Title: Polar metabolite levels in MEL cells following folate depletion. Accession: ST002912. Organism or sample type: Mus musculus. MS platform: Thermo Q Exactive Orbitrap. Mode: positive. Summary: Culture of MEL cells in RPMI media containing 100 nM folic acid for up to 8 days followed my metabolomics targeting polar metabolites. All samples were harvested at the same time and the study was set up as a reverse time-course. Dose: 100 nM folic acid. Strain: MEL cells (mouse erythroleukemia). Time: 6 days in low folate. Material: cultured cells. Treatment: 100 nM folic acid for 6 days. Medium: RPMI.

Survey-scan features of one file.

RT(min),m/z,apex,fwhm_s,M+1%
6.44,172.067,7.0e4,19,-
6.44,120.065,6.1e4,32,-
6.44,227.102,5.9e4,7,-
6.44,146.045,5.6e4,23,-
6.44,241.059,5.5e4,10,-
6.44,744.588,5.3e4,12,-
6.47,151.058,1.2e5,10,-
6.47,234.982,1.1e5,65,-
6.47,271.201,8.1e4,21,-
6.47,146.027,6.7e4,30,-
6.47,203.183,5.7e4,19,-
6.49,371.147,3.4e5,16,16
6.49,377.162,2.8e5,13,11
6.49,426.187,1.9e5,13,30
6.49,157.170,6.8e4,10,-
6.52,283.123,8.5e4,19,-
6.54,156.067,6.5e4,7,-
6.56,467.167,9.0e4,19,-
6.56,241.059,5.7e4,17,-
6.56,196.083,5.6e4,22,-
6.57,282.119,7.6e5,17,-
6.59,144.065,5.2e5,20,-
6.59,325.160,1.8e5,16,17
6.59,168.065,1.6e5,25,-
6.59,230.083,1.4e5,14,-
6.59,326.070,1.2e5,17,-
6.59,292.155,9.6e4,16,-
6.59,245.160,9.5e4,17,-
6.59,372.131,8.6e4,17,-
6.59,142.123,7.8e4,75,-
6.59,139.018,5.9e4,69,-
6.59,293.151,3.4e5,18,-
6.61,138.055,6.1e5,20,-
6.61,126.055,2.1e5,28,-
6.61,370.132,1.9e5,10,-
6.61,365.172,9.5e4,14,-
6.61,269.159,8.7e4,16,-
6.62,465.169,7.1e4,14,-
6.64,260.053,5.0e5,20,8
6.64,250.109,1.2e5,16,-
6.64,348.052,8.2e4,17,-
6.66,268.158,6.5e5,19,-
6.66,371.128,5.9e5,19,-
6.66,328.086,1.2e5,17,-
6.66,310.197,1.1e5,19,-
6.66,206.091,6.5e4,16,-
6.66,269.170,6.4e4,15,-
6.69,262.068,1.5e5,16,-
6.69,373.144,8.4e4,14,-
6.71,375.248,7.5e4,15,-
6.71,153.051,6.2e4,63,-
6.73,142.159,1.5e5,23,-
6.73,100.112,8.4e4,131,-
6.76,166.107,2.1e5,19,-
6.76,266.159,5.9e4,29,-
6.78,90.091,3.1e5,15,-
6.81,236.149,8.1e4,19,-
6.81,203.183,6.1e4,16,-
6.83,178.123,2.4e5,26,-
6.88,190.012,2.3e5,18,-
6.88,240.156,9.1e4,13,-
6.88,153.054,6.7e4,16,-
6.88,161.165,5.4e4,27,-
6.90,197.114,1.7e5,15,-
6.93,185.184,1.9e5,144,-
6.93,217.191,1.5e5,305,-
6.93,128.953,1.2e5,28,-
6.93,429.245,1.2e5,22,-
6.93,157.170,8.1e4,34,-
6.95,156.149,3.4e5,139,-
6.95,203.139,2.9e5,19,-
6.95,160.097,1.2e5,19,-
6.95,166.051,5.4e4,16,-
6.98,142.142,5.4e4,36,-
6.98,286.661,8.7e4,11,24
7.00,237.108,6.1e5,53,-
7.00,168.077,1.9e5,17,-
7.00,177.088,1.4e5,16,-
7.00,156.987,6.4e4,60,-
7.03,186.196,1.6e5,53,-
7.03,160.181,7.7e4,45,-
7.03,129.102,7.7e4,31,-
7.03,196.004,6.5e4,26,-
7.03,198.087,6.5e4,13,-
7.03,185.201,6.0e4,17,-
7.06,141.139,4.7e5,341,-
7.06,98.975,1.5e5,22,-
7.06,264.155,1.5e5,11,-
7.06,142.035,1.1e5,28,-
7.06,280.150,7.9e4,19,-
7.10,181.028,7.6e5,29,7
7.10,219.097,7.1e5,12,8
7.10,140.002,6.4e5,33,-
7.10,165.051,5.0e5,31,-
7.10,188.176,4.7e5,203,-
7.10,214.032,2.9e5,33,-
7.10,124.024,2.0e5,39,-
7.10,149.013,1.4e5,92,-
7.10,129.139,1.3e5,33,-
7.10,173.165,1.2e5,23,-
7.10,230.006,1.1e5,25,-
7.10,117.139,9.2e4,48,-
7.10,145.170,8.0e4,30,-
7.10,167.048,7.9e4,23,-
7.10,199.001,7.8e4,22,-
7.10,245.149,7.7e4,47,-
7.10,241.079,7.1e4,11,-
7.10,204.995,6.7e4,11,-
7.12,257.074,8.9e4,8,-
7.14,89.107,3.0e5,117,-
7.14,164.092,1.1e5,12,-
7.14,174.014,8.8e4,9,-
7.14,246.074,8.0e4,30,-
7.14,239.106,7.0e4,9,-
7.14,315.172,6.5e4,9,23
7.14,172.097,5.4e4,38,-
7.16,371.192,1.2e5,9,-
7.18,234.145,7.5e5,9,-
7.18,248.113,4.6e5,12,-
7.18,172.060,4.5e5,9,-
7.18,250.139,3.3e5,7,-
7.18,227.064,2.4e5,9,-
7.18,327.166,2.0e5,7,-
7.18,141.066,1.9e5,12,-
7.18,84.044,1.4e5,14,-
7.18,171.076,1.4e5,7,-
7.18,201.087,1.2e5,9,-
7.18,367.197,1.1e5,9,-
7.18,253.129,1.1e5,8,-
7.18,250.050,1.0e5,8,-
7.18,188.092,9.6e4,11,-
7.18,396.087,9.3e4,9,-
7.18,147.076,8.5e4,11,-
7.18,314.123,8.4e4,9,-
7.18,154.134,7.2e4,34,-
7.18,307.122,6.9e4,9,-
7.18,168.069,6.5e4,15,-
7.18,219.080,6.2e4,12,-
7.18,318.191,5.5e4,12,-
7.18,300.048,5.4e4,9,-
7.20,374.105,6.9e5,7,15
7.20,261.144,6.1e5,7,11
7.20,274.140,9.5e4,7,-
7.20,341.182,8.6e4,7,-
7.22,334.113,7.9e5,8,9
7.22,205.082,7.0e5,11,-
7.22,316.102,5.2e5,8,14
7.22,307.150,5.1e5,8,19
7.22,284.074,2.9e5,8,14
7.22,304.150,2.6e5,5,-
7.22,226.071,2.2e5,9,-
7.22,311.087,1.7e5,7,-
7.22,170.092,1.7e5,9,-
7.22,357.177,1.7e5,8,-
7.22,390.080,1.5e5,7,-
7.22,191.103,1.5e5,9,-
7.22,346.054,1.5e5,7,20
7.22,188.055,1.4e5,9,-
7.22,157.061,1.2e5,9,-
7.22,320.145,1.0e5,5,-
7.22,174.076,9.5e4,9,-
7.22,469.203,9.2e4,6,-
7.22,253.103,9.1e4,11,-
7.22,475.216,8.6e4,7,-
7.22,288.203,6.8e4,13,-
7.22,230.102,6.4e4,12,-
7.22,121.040,6.3e4,9,-
7.22,260.197,6.0e4,11,-
7.24,467.187,1.8e5,6,15
7.26,194.048,6.2e5,16,-
7.26,282.083,5.8e5,9,17
7.26,123.097,2.8e5,11,-
7.26,144.138,2.0e5,151,-
7.26,377.155,1.9e5,6,-
7.26,179.048,9.5e4,9,-
7.26,281.113,9.0e4,7,-
7.26,339.176,8.5e4,8,-
7.26,151.012,8.5e4,27,-
7.26,309.129,7.7e4,7,-
7.26,146.027,7.6e4,11,-
7.26,257.151,7.3e4,9,-
7.26,392.118,6.6e4,9,-
7.26,452.394,5.7e4,9,-
7.29,88.076,6.1e5,92,-
7.29,146.081,5.0e5,14,-
7.29,117.068,4.5e5,7,-
7.29,212.212,2.6e5,43,-
7.29,131.118,1.7e5,163,-
7.29,191.066,1.1e5,32,-
7.29,246.133,1.0e5,25,-
7.29,415.210,8.9e4,6,-
7.29,310.176,8.6e4,11,-
7.29,358.106,7.2e4,11,-
7.29,272.138,6.9e4,18,-
7.29,255.009,6.9e4,44,-
7.29,298.346,5.7e4,7,-
7.33,158.045,6.5e5,11,-
7.33,290.134,3.4e5,9,22
7.33,343.174,1.2e5,6,-
7.33,284.098,1.2e5,11,-
7.33,344.206,1.0e5,16,-
7.33,344.243,8.9e4,7,-
7.33,267.119,8.1e4,7,-
7.33,344.227,8.0e4,9,-
7.33,343.295,7.4e4,7,-
7.33,295.128,6.7e4,7,-
7.33,421.335,6.5e4,7,-
7.33,358.118,6.1e4,5,-
7.33,434.142,5.8e4,18,-
7.33,407.176,5.7e4,11,-
7.33,314.034,5.7e4,7,-
7.33,274.164,5.6e4,7,-
7.33,296.148,5.4e4,7,-
7.33,411.179,5.3e4,7,-
7.37,242.125,6.7e5,18,-
7.37,116.113,5.0e5,11,-
7.37,116.062,3.5e5,18,-
7.37,197.053,2.2e5,9,-
7.37,414.246,1.0e5,7,-
7.37,448.991,1.0e5,7,-
7.37,290.269,1.0e5,7,-
7.37,328.161,9.8e4,18,-
7.37,98.096,9.1e4,65,-
7.37,502.392,8.5e4,7,-
7.37,252.144,8.2e4,7,-
7.37,283.190,8.1e4,7,-
7.37,282.221,7.2e4,7,-
7.37,314.095,7.2e4,9,-
7.37,442.243,6.8e4,14,-
7.37,355.116,6.4e4,9,-
7.37,280.162,6.0e4,7,-
7.37,354.123,5.9e4,7,-
7.41,241.117,6.6e5,21,-
7.41,116.080,4.7e5,14,-
7.41,116.079,4.2e5,16,-
7.41,116.058,3.9e5,14,-
7.41,245.113,2.3e5,18,-
7.41,158.093,1.9e5,16,-
7.41,211.200,1.3e5,16,-
7.41,424.363,8.9e4,7,-
7.41,307.122,8.7e4,7,-
7.41,260.185,7.9e4,9,-
7.41,269.081,7.7e4,7,-
7.45,116.064,6.0e5,14,-
7.45,228.087,4.4e5,14,-
7.45,219.019,4.1e5,21,-
7.45,354.202,3.4e5,21,-
7.45,122.089,3.4e5,11,-
7.45,237.148,3.2e5,11,-
7.45,160.035,2.9e5,16,-
7.45,221.017,2.9e5,16,-
7.45,343.259,2.3e5,17,-
7.45,185.092,2.3e5,16,-
7.45,174.998,1.9e5,148,-
7.45,236.071,1.7e5,21,-
7.45,329.098,1.5e5,11,-
7.45,359.254,1.3e5,11,-
7.45,96.081,1.1e5,28,-
7.45,286.176,1.0e5,7,-
7.45,310.107,1.0e5,7,-
7.45,442.098,9.8e4,7,-
7.45,294.121,9.7e4,9,-
7.45,302.232,9.6e4,7,-
7.45,301.116,7.7e4,7,-
7.45,329.244,7.7e4,7,-
7.45,259.238,7.4e4,7,-
7.45,297.079,7.4e4,7,-
7.49,786.163,7.1e5,18,40
7.49,138.053,5.3e5,16,-
7.49,121.087,4.1e5,14,-
7.49,353.120,2.4e5,15,-
7.49,501.389,2.3e5,8,-
7.49,338.164,2.0e5,16,-
7.49,257.124,1.6e5,10,-
7.49,262.091,1.0e5,7,-
7.49,305.171,9.6e4,7,-
7.49,432.278,7.7e4,7,-
7.49,333.172,7.5e4,7,-
7.49,426.248,7.5e4,7,-
7.49,421.334,7.3e4,7,-
7.49,274.104,7.0e4,7,-
7.52,327.158,7.2e5,19,-
7.52,217.118,6.4e5,25,-
7.52,154.044,3.9e5,218,-
7.52,116.083,2.6e5,7,-
7.52,506.347,2.3e5,13,9
7.52,97.991,2.2e5,76,-
7.52,378.132,2.2e5,11,23
7.52,778.514,1.9e5,18,-
7.52,90.091,1.6e5,69,-
7.52,371.326,1.4e5,7,-
7.52,393.290,1.3e5,6,-
7.52,277.180,1.2e5,7,-
7.52,349.160,1.2e5,7,-
7.52,313.175,1.0e5,17,-
7.52,355.205,1.0e5,11,11
7.52,356.279,9.4e4,7,-
7.52,308.043,9.2e4,7,-
7.52,160.153,8.9e4,25,-
7.52,498.281,8.7e4,7,-
7.52,356.122,8.3e4,7,-
7.52,313.127,8.2e4,7,-
7.52,347.156,7.3e4,7,-
7.52,352.062,7.0e4,11,-
7.52,273.998,6.1e4,7,-
7.56,130.159,7.4e5,90,-
7.56,189.123,6.9e5,16,-
7.56,761.587,3.0e5,41,-
7.56,453.405,2.7e5,21,-
7.56,138.055,1.5e5,11,-
7.56,250.051,1.5e5,38,-
7.56,460.269,1.4e5,60,-
7.56,417.040,1.3e5,63,-
7.56,385.219,1.2e5,6,-
7.56,457.112,9.3e4,11,-
7.56,344.227,9.1e4,6,-
7.56,384.188,8.6e4,14,-
7.56,442.099,8.0e4,7,-
7.56,496.420,7.3e4,7,-
7.56,411.046,7.0e4,7,-
7.56,310.310,6.8e4,7,-
7.56,279.093,6.6e4,18,-
7.56,439.101,6.5e4,9,-
7.56,343.295,6.4e4,16,-
7.56,301.149,6.3e4,7,-
7.56,330.073,6.2e4,7,-
7.56,257.186,5.9e4,14,-
7.56,328.223,5.9e4,65,-
7.56,355.116,5.8e4,7,-
7.56,344.261,5.8e4,5,-
7.56,336.311,5.7e4,7,-
7.56,451.007,5.6e4,25,-
7.56,328.212,5.4e4,7,-
7.56,306.300,5.3e4,7,-
7.60,307.113,4.6e5,33,12
7.60,170.096,1.9e5,390,-
7.60,200.164,1.7e5,74,-
7.60,186.196,1.3e5,71,-
7.60,185.184,1.2e5,65,-
7.60,215.175,9.7e4,9,-
7.60,160.181,7.7e4,69,-
7.60,286.117,7.6e4,16,-
7.60,408.368,7.0e4,7,-
7.60,348.070,6.5e4,16,-
7.60,380.337,6.5e4,11,-
7.60,378.358,6.0e4,7,-
7.60,400.243,5.8e4,11,-
7.60,342.191,5.8e4,7,-
7.64,343.234,3.7e5,14,15
7.64,256.175,1.2e5,7,-
7.64,223.101,9.1e4,35,-
7.64,288.203,8.8e4,17,-
7.64,432.387,8.0e4,60,-
7.64,297.144,6.7e4,7,-
7.64,455.170,6.5e4,7,-
7.64,157.170,5.6e4,9,-
7.68,147.044,6.1e5,16,-
7.68,119.049,5.6e5,14,-
7.68,422.159,3.2e5,28,19
7.68,130.068,3.1e5,14,-
7.68,268.085,2.7e5,16,3
7.68,263.076,2.3e5,23,13
7.68,156.075,2.0e5,16,-
7.68,144.066,2.0e5,41,-
7.68,226.045,1.6e5,14,-
7.68,260.053,1.6e5,38,-
7.68,204.063,1.5e5,16,-
7.68,171.075,1.5e5,14,-
7.68,205.090,1.4e5,37,-
7.68,183.078,1.4e5,11,-
7.68,194.113,1.3e5,11,-
7.68,371.128,1.3e5,25,-
7.68,231.170,1.3e5,11,-
7.68,331.161,1.3e5,13,-
7.68,173.081,1.2e5,14,-
7.68,142.096,1.1e5,11,-
7.68,746.604,1.1e5,32,-
7.68,647.458,1.0e5,65,-
7.68,133.133,1.0e5,23,-
7.68,308.134,8.8e4,21,-
7.68,121.065,8.1e4,11,-
7.68,274.257,7.8e4,17,-
7.68,100.112,7.6e4,35,-
7.68,444.140,7.5e4,11,-
7.68,268.159,7.4e4,31,-
7.68,183.168,7.3e4,32,-
7.68,304.150,6.7e4,11,-
7.68,261.055,6.6e4,14,-
7.68,293.151,6.2e4,11,-
7.68,170.081,6.0e4,18,-
7.68,358.295,5.3e4,58,-
7.70,413.198,8.5e4,11,-
7.71,127.076,1.9e5,16,-
7.71,404.148,1.8e5,18,22
7.71,403.171,1.8e5,9,9
7.71,708.512,1.7e5,65,-
7.71,239.148,1.4e5,74,-
7.71,170.093,1.1e5,16,-
7.71,212.164,9.3e4,58,-
7.71,246.133,9.2e4,62,-
